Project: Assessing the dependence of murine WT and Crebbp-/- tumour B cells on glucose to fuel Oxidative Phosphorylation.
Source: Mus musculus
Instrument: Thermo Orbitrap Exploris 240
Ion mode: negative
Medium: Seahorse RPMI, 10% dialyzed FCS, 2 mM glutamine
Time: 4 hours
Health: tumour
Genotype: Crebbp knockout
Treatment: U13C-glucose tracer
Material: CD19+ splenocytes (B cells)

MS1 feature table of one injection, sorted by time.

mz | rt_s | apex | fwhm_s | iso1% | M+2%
739.428 | 909 | 2.8e5 | 11 | 125 | -
291.895 | 909 | 2.5e5 | 7 | - | -
181.009 | 909 | 2.4e5 | 13 | - | -
800.770 | 909 | 2.2e5 | 7 | - | -
689.452 | 909 | 2.2e5 | 14 | - | -
702.791 | 909 | 2.1e5 | 15 | - | -
588.835 | 909 | 1.9e5 | 7 | - | -
773.433 | 909 | 1.9e5 | 11 | - | -
277.925 | 909 | 1.7e5 | 8 | - | -
402.883 | 909 | 1.7e5 | 8 | - | -
91.971 | 909 | 1.3e5 | 10 | - | -
749.761 | 910 | 7.6e5 | 13 | - | -
389.877 | 910 | 5.6e5 | 9 | - | -
376.907 | 910 | 5.6e5 | 13 | - | -
719.262 | 910 | 5.3e5 | 12 | 89 | -
855.726 | 910 | 5.0e5 | 8 | - | -
431.868 | 910 | 4.5e5 | 9 | - | -
873.378 | 910 | 4.5e5 | 14 | - | -
724.773 | 910 | 4.2e5 | 15 | - | -
335.398 | 910 | 4.0e5 | 9 | - | -
154.994 | 910 | 3.9e5 | 15 | - | -
758.779 | 910 | 3.9e5 | 10 | - | -
705.797 | 910 | 3.7e5 | 7 | - | -
736.797 | 910 | 2.9e5 | 7 | - | -
817.398 | 910 | 2.8e5 | 20 | - | -
495.841 | 910 | 2.6e5 | 11 | - | -
527.330 | 910 | 2.6e5 | 10 | - | -
873.713 | 910 | 2.6e5 | 17 | - | -
286.891 | 910 | 2.4e5 | 13 | - | -
602.307 | 910 | 2.4e5 | 7 | 71 | -
71.012 | 910 | 2.3e5 | 14 | - | -
692.782 | 910 | 2.3e5 | 10 | - | -
226.931 | 910 | 2.2e5 | 15 | - | -
74.025 | 910 | 2.2e5 | 39 | - | -
761.254 | 910 | 2.0e5 | 9 | - | -
82.974 | 910 | 2.0e5 | 15 | - | -
164.978 | 910 | 1.9e5 | 13 | - | -
473.859 | 910 | 1.9e5 | 10 | - | -
99.006 | 910 | 1.9e5 | 10 | - | -
814.236 | 910 | 1.8e5 | 12 | - | -
